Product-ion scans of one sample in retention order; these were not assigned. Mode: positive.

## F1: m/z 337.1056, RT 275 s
strong (>30%): 337.102
medium (5-30%): 140.919 173.016 238.062 257.246 277.053 312.939 330.204 332.957 335.169

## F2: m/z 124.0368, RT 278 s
strong (>30%): 84.961 90.996 95.020 113.961

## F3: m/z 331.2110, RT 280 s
strong (>30%): 331.211
medium (5-30%): 149.058 161.098 200.930 211.250 307.035 313.174 318.973 326.265 329.197

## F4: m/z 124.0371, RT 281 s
strong (>30%): 124.038
medium (5-30%): 79.054 80.049

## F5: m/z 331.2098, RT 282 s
strong (>30%): 329.192 331.209
medium (5-30%): 127.110
weak (<5%): 148.946 158.066 195.000 216.023 250.129 266.943 288.203

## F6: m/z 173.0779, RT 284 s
strong (>30%): 150.016 173.078
medium (5-30%): 90.904 125.967 133.967 148.992 154.945 162.008 168.022

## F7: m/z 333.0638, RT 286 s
strong (>30%): 333.062
medium (5-30%): 149.060 313.171 314.169 331.207
weak (<5%): 84.020 134.100 149.994 275.152 278.197

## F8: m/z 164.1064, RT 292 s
strong (>30%): 164.106
medium (5-30%): 94.067 102.973 140.970 149.066

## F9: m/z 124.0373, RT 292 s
strong (>30%): 78.036 124.039
medium (5-30%): 84.962 99.948 113.962

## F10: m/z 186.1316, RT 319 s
strong (>30%): 163.113 164.120 181.127 186.130
medium (5-30%): 127.096 139.129 143.999 164.063 165.006 182.129

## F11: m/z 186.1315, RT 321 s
strong (>30%): 163.116 181.123 186.133
medium (5-30%): 75.027 96.014 112.031 144.978 145.104 162.072 164.112

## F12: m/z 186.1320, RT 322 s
strong (>30%): 163.116 181.124 186.131
medium (5-30%): 107.056 118.949 127.097 141.132 163.939 164.114 181.956

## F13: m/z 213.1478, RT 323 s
strong (>30%): 213.145
medium (5-30%): 97.105 143.997 146.997 147.991 162.007 192.132 195.121 197.041 210.019

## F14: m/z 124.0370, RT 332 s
strong (>30%): 121.040 124.040
medium (5-30%): 113.959

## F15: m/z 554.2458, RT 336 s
strong (>30%): 554.247
medium (5-30%): 500.215 518.229 536.240 538.279
weak (<5%): 444.137 484.250 501.216 519.237 537.241

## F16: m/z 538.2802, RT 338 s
strong (>30%): 507.501 538.275
medium (5-30%): 148.003 395.266 484.254 493.880 509.999 518.218 518.987 520.267

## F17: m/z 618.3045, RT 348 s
strong (>30%): 193.131 207.984 211.131 245.939 308.092 311.226 411.220 527.120 527.195
medium (5-30%): 140.073

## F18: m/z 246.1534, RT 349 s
strong (>30%): 246.155
medium (5-30%): 116.062 131.004 132.007 143.152 168.085 200.153 204.123 228.967 229.126

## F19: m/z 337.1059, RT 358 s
strong (>30%): 337.104
medium (5-30%): 81.069 109.056 183.141 239.137 252.107 299.199 317.186 318.212 335.227

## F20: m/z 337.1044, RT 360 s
strong (>30%): 337.105
medium (5-30%): 123.061 135.119 169.092 204.231 206.067 207.105 299.196 319.243 335.223

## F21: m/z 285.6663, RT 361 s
strong (>30%): 224.125 242.137 251.143 260.145 272.155
medium (5-30%): 215.123 233.125 263.150 274.157 283.163

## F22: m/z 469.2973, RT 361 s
strong (>30%): 355.269 410.258 419.258 428.268 431.274 446.282 447.242 457.787 458.298 465.253

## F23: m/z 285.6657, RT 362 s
strong (>30%): 224.126 233.132 242.134 251.139 260.156 263.155 274.157
medium (5-30%): 110.996 272.156 283.151

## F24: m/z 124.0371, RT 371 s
strong (>30%): 80.051 99.950 113.016

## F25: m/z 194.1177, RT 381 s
strong (>30%): 135.045 194.120
medium (5-30%): 126.996 151.150 172.955 176.896 180.013
weak (<5%): 134.893

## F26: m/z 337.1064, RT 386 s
strong (>30%): 337.106
medium (5-30%): 82.949 137.090 165.091 223.047 229.080 285.098 320.230 330.017 335.166

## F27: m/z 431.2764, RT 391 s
strong (>30%): 431.276
medium (5-30%): 184.073 201.169 235.168 274.184 347.107 385.260 403.245 411.268 429.245

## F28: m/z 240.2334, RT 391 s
strong (>30%): 240.231
medium (5-30%): 97.102 134.922 135.028 163.024 168.056 237.960
weak (<5%): 102.878

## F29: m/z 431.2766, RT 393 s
strong (>30%): 431.276
medium (5-30%): 119.089 133.104 244.947 413.258
weak (<5%): 355.272 357.253 358.736 363.113 384.108

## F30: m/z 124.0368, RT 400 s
strong (>30%): 81.074 84.959 96.043 102.972

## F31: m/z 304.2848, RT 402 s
strong (>30%): 304.284
medium (5-30%): 118.083 122.085 178.151 222.024 230.988 238.961 256.196 256.271 274.150

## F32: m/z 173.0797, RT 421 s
strong (>30%): 173.080
medium (5-30%): 108.987 131.996 149.941 150.014 151.936 167.105 167.956 168.026
weak (<5%): 130.040

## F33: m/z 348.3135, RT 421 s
strong (>30%): 348.312
medium (5-30%): 88.015 165.106 219.980 256.003 256.266 300.282 334.108 346.292
weak (<5%): 186.947

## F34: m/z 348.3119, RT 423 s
strong (>30%): 348.314
medium (5-30%): 166.101 256.262 257.262 300.293 310.142 324.698
weak (<5%): 132.098 167.099 273.023

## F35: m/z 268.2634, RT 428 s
strong (>30%): 268.265
medium (5-30%): 86.059 95.086 187.149 191.022 193.010 226.252 253.135 254.092 259.155

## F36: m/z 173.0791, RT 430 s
strong (>30%): 150.016 173.078
medium (5-30%): 104.009 116.009 126.030 131.930 132.006 146.997 150.040 169.962

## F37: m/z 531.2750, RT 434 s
strong (>30%): 119.086
medium (5-30%): 120.090 133.065 263.128 397.201 531.274
weak (<5%): 118.087 135.080

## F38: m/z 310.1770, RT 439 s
strong (>30%): 310.180
medium (5-30%): 113.090 179.144 191.004 221.039 226.017 244.099 288.044 293.129 293.950

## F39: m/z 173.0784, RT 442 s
strong (>30%): 150.016 173.081
medium (5-30%): 90.904 99.008 131.989 132.893 155.104 167.957

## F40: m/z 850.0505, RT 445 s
strong (>30%): 808.000 850.048
medium (5-30%): 563.963 675.992 809.000
weak (<5%): 437.189 810.000

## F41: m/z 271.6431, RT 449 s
strong (>30%): 136.931 184.075
medium (5-30%): 85.099 130.029 153.971 198.967 200.152 224.144 242.137 254.292

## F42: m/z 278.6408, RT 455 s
strong (>30%): 180.960 184.074 198.968 216.978 228.985 240.100
medium (5-30%): 123.080 125.002 172.955 234.142

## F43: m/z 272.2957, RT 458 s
strong (>30%): 272.295
medium (5-30%): 241.287
weak (<5%): 136.928 139.034 184.073 193.197 211.082 213.939 230.121 251.989

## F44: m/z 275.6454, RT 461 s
strong (>30%): 184.072 214.941 240.103 256.005 266.302
medium (5-30%): 79.061 109.099 137.136 196.928 274.016

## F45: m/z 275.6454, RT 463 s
strong (>30%): 83.087 86.102 188.926 206.937 240.101 256.003
medium (5-30%): 104.111 150.017 210.975 246.110

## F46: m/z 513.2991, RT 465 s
strong (>30%): 104.109 457.237 513.300
medium (5-30%): 86.099 140.070 184.074 311.186 311.258 458.242 476.308

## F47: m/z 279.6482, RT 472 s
strong (>30%): 125.000 184.075 240.097
medium (5-30%): 86.098 95.084 149.016 167.048 216.981 241.113 270.148

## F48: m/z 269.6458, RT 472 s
strong (>30%): 104.111 118.920 154.945 192.203 211.165 224.278 226.014 244.025 246.979 261.065

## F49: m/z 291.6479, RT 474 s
strong (>30%): 86.094 88.040 89.064 104.106 106.052 131.088 151.098 240.104 256.173 274.230

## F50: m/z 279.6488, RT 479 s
strong (>30%): 104.108 184.074
medium (5-30%): 81.071 86.100 125.001 167.048 172.951 198.966 228.977 240.098

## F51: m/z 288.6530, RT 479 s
strong (>30%): 125.000 136.934 184.075 240.101 256.004 274.013
medium (5-30%): 104.108 167.046 256.130 270.965

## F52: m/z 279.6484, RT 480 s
strong (>30%): 104.108 136.931 154.941 167.046 180.956 184.072 216.977
medium (5-30%): 149.014 240.098 271.145

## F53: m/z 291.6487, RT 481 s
strong (>30%): 81.068 104.108 118.920 136.932 154.941 184.071 228.980 240.099 278.911 283.153

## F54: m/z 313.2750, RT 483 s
strong (>30%): 296.295 313.274
medium (5-30%): 86.098 176.079 277.173 293.209 294.238 295.173 299.223 311.255

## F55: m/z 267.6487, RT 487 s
strong (>30%): 86.095 136.930 172.952 184.073 240.103
medium (5-30%): 118.924 154.944 190.962 258.043 265.143

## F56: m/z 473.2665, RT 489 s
strong (>30%): 313.274 433.234 442.740 473.268
medium (5-30%): 172.956 228.981 308.947 449.197 451.746 467.212

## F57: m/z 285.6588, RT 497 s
strong (>30%): 148.115 184.072 185.081 277.158
medium (5-30%): 118.920 158.040 167.046 172.952 180.956 240.099

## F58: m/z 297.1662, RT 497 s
strong (>30%): 85.103 184.080 228.979 256.003 270.971 276.871 277.147 286.163 287.944 295.153

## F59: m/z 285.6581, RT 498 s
strong (>30%): 104.109 139.078 148.113 184.075 277.153
medium (5-30%): 95.903 154.942 166.065 211.987 270.217

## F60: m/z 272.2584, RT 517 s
strong (>30%): 272.257
medium (5-30%): 85.101 90.056 154.939 172.951 184.073 190.964 244.270 245.268 258.043

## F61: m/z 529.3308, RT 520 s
strong (>30%): 104.108 471.283 473.263 529.339
medium (5-30%): 180.954 341.308 469.276 474.278 485.268 527.822

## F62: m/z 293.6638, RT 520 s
strong (>30%): 104.107 184.074
medium (5-30%): 131.003 154.941 162.948 167.048 180.959 216.981 228.979 240.101

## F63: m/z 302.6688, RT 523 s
strong (>30%): 301.141
medium (5-30%): 114.057 123.115 136.929 191.037 240.111 254.071 281.922 290.165 292.145

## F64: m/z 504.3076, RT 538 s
strong (>30%): 341.306 461.268 504.303
medium (5-30%): 462.266 477.228 485.348 495.242 501.302 501.803 502.377

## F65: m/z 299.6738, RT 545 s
strong (>30%): 86.098 180.957 184.074 291.170 299.677
medium (5-30%): 112.990 228.977 282.166 286.350 290.875

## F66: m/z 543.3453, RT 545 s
strong (>30%): 104.108 487.280 543.347
medium (5-30%): 86.097 146.982 184.074 341.306 477.230 488.282 524.365

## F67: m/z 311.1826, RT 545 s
strong (>30%): 104.109 167.044 231.961 255.091 269.010 289.876 299.672 300.178 308.689 309.162

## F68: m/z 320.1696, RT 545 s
strong (>30%): 104.106 118.922 154.942 158.043 164.945 184.081 198.972 267.282 291.176 299.674

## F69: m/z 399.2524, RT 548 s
strong (>30%): 337.206 339.216 399.251
medium (5-30%): 112.997 271.157 298.306 331.212 338.197 375.220 397.201

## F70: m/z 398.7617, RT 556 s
strong (>30%): 86.098 337.203 339.224 398.760
medium (5-30%): 95.087 299.293 319.194 338.213 355.215 357.232

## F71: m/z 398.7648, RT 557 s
strong (>30%): 86.098 337.206 339.223 398.760
medium (5-30%): 131.091 155.191 184.073 199.068 338.208 357.237

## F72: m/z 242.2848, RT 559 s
strong (>30%): 242.282
medium (5-30%): 155.108 172.946 186.125 186.964

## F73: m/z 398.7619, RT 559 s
strong (>30%): 319.200 331.217 337.204 398.758
medium (5-30%): 184.073 337.097 338.210 339.224 355.223 357.231

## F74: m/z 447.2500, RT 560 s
strong (>30%): 447.250
medium (5-30%): 291.349 293.200 313.277 331.226 337.213 339.216 344.944 399.268 399.764

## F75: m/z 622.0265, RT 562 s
strong (>30%): 622.029
medium (5-30%): 184.073 243.941 373.956 477.989 478.331 619.445 620.383 620.439
weak (<5%): 510.717

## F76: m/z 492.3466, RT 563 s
strong (>30%): 184.074 492.350
medium (5-30%): 86.098 104.105 219.166 313.274 320.334 321.337 449.307 490.432

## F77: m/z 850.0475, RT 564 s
strong (>30%): 184.073 807.999
medium (5-30%): 246.936 403.785 543.963 655.965 656.991 807.917 809.005 850.046

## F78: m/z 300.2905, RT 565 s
strong (>30%): 300.287
medium (5-30%): 111.107 133.107 179.862 199.975 228.990 242.902 244.275 245.221 282.294

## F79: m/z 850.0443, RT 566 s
strong (>30%): 808.000
medium (5-30%): 184.074 246.915 341.302 407.257 543.963 676.000 809.005 843.909 850.039

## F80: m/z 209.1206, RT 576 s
strong (>30%): 209.120
medium (5-30%): 81.071 91.053 125.988 131.001 139.061 149.012 167.024 181.107 200.112

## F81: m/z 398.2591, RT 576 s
strong (>30%): 398.260
medium (5-30%): 85.103 209.115 269.224 287.233 288.238 337.202 343.192 361.212 379.280

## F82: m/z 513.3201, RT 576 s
strong (>30%): 341.305
medium (5-30%): 155.012 342.311 369.333 370.341 477.301 495.311
weak (<5%): 343.316 421.279

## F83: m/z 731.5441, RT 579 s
strong (>30%): 184.074 377.267
medium (5-30%): 374.257 378.270

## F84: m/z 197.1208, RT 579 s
strong (>30%): 95.085 149.014 197.122
medium (5-30%): 82.074 107.083 109.099 119.002 123.115 133.101 172.028

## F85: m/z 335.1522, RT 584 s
strong (>30%): 155.011 185.012 191.186 201.002 203.023 223.065 227.058 243.054 333.148 335.151

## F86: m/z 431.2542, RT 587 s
strong (>30%): 431.257
medium (5-30%): 86.099 113.003 163.018 184.013 190.996 331.214 357.190 385.185
weak (<5%): 131.052

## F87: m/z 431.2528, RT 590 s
strong (>30%): 431.256
medium (5-30%): 119.038 129.096 169.025 187.989 357.026 363.160 399.770 414.734 415.873

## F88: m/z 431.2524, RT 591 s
strong (>30%): 431.253
medium (5-30%): 144.996 151.148 158.002 158.992 243.048 246.079 313.158 337.199 359.179

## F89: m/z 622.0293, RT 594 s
strong (>30%): 622.027
medium (5-30%): 184.073 539.996 558.012 619.366 619.478 620.356
weak (<5%): 250.904 394.751 475.988

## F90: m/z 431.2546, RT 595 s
strong (>30%): 431.253
medium (5-30%): 190.014 202.044 203.021 222.103 235.038 368.232 379.213 399.773 429.288

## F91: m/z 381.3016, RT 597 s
strong (>30%): 271.241 289.256 329.202 381.304
medium (5-30%): 93.070 105.068 145.104 210.134 311.192 363.264

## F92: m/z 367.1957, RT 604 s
strong (>30%): 367.196
medium (5-30%): 95.087 107.083 119.019 184.078 245.157 321.206 329.251
weak (<5%): 179.185 324.279

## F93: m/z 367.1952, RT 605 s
strong (>30%): 367.192
medium (5-30%): 126.061 151.088 184.037 184.071 261.884 264.270 311.131 345.388 357.304

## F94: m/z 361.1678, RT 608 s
strong (>30%): 154.998 203.024 211.028 229.037 359.165 361.168
medium (5-30%): 140.986 185.011 189.006 263.061

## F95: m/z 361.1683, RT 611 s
strong (>30%): 143.001 169.017 199.024 203.023 225.006 225.039 229.040 263.062 337.206 359.166

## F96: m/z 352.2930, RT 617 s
strong (>30%): 184.075 264.271
medium (5-30%): 86.098 109.102 185.080 265.271 343.293
weak (<5%): 331.303

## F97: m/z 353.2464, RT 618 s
strong (>30%): 184.074 264.268 343.284 353.244
medium (5-30%): 125.002 265.273 331.299 343.790
weak (<5%): 185.078

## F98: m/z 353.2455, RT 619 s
strong (>30%): 184.073 264.268 353.247
medium (5-30%): 86.098 125.001 185.077 239.245 265.273 343.287 343.787

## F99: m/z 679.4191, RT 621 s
strong (>30%): 679.418
medium (5-30%): 184.073
weak (<5%): 219.171 323.180 371.262 371.766 380.778 536.382 536.903 677.405

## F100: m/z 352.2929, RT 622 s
strong (>30%): 184.074 264.271
medium (5-30%): 125.001 256.261 265.271 343.287 343.794 350.306
weak (<5%): 264.225 344.292

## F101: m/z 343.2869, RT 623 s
strong (>30%): 184.074 264.271 341.301
medium (5-30%): 125.998 185.078 208.220 265.270 315.252 340.014 341.266

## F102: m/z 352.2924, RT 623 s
strong (>30%): 184.074 264.270
medium (5-30%): 85.100 86.097 124.999 265.274 315.253 331.305 343.286
weak (<5%): 322.267

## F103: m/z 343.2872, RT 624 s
strong (>30%): 184.076 264.272 341.309
medium (5-30%): 82.065 83.051 255.192 258.039 286.317 341.268 343.288

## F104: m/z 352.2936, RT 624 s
strong (>30%): 184.074 264.270
medium (5-30%): 86.098 185.076 265.274 266.268 343.288 350.300
weak (<5%): 239.235 343.791

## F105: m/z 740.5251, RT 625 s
strong (>30%): 184.072 599.503 600.508 740.518
medium (5-30%): 185.076 313.276 314.283 599.440 601.503 737.578

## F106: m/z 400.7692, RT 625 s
strong (>30%): 184.078 337.204 357.232 379.752 380.256 388.257 389.257 390.258
medium (5-30%): 339.216 389.758

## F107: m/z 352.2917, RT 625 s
strong (>30%): 184.074 264.269
medium (5-30%): 86.096 265.274 343.284 343.793
weak (<5%): 185.081 331.301

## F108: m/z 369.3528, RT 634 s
strong (>30%): 161.134 369.351
medium (5-30%): 135.116 163.149 175.157 184.071 187.151 235.993 247.241 332.675

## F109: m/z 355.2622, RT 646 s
strong (>30%): 355.261
medium (5-30%): 86.097 157.070 184.073 254.261 313.119 331.296 332.306 349.308
weak (<5%): 235.209

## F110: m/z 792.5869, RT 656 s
strong (>30%): 184.074
medium (5-30%): 185.077 788.607 790.558 792.580
weak (<5%): 125.001

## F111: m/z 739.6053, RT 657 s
strong (>30%): 184.073 381.298
medium (5-30%): 185.076 382.301 599.499 603.534 736.571
weak (<5%): 383.304

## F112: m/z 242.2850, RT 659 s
strong (>30%): 242.283
medium (5-30%): 110.061 198.122 201.833

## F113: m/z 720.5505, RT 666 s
strong (>30%): 184.074
medium (5-30%): 185.080 718.542 720.551

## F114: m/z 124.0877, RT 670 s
strong (>30%): 124.086
medium (5-30%): 115.964 116.970

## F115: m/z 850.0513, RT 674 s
strong (>30%): 184.075 808.001
medium (5-30%): 236.961 431.953 563.963 652.561 655.966 807.936 809.003 850.043

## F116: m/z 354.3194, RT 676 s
strong (>30%): 184.074 264.271 331.303 354.322
medium (5-30%): 89.037 131.089 147.081 184.118 313.292 332.298

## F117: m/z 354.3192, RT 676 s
strong (>30%): 184.076 264.266 331.302 332.301
medium (5-30%): 99.065 117.073 130.090 145.109 147.083 265.271

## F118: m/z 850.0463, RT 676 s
strong (>30%): 808.003 850.045
medium (5-30%): 87.043 184.074 283.993 675.991 683.635 693.984 809.008 818.587

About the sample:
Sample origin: Mus musculus
Mass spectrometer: Bruker impact HD (Q-TOF)
Preparation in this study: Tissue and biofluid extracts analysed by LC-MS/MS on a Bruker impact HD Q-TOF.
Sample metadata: material: colon; treatment: poly(I:C) (maternal immune stimulation); time: embryonic day 17.5
Project: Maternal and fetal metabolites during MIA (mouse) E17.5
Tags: Microbiome, pregnancy, fetomaternal
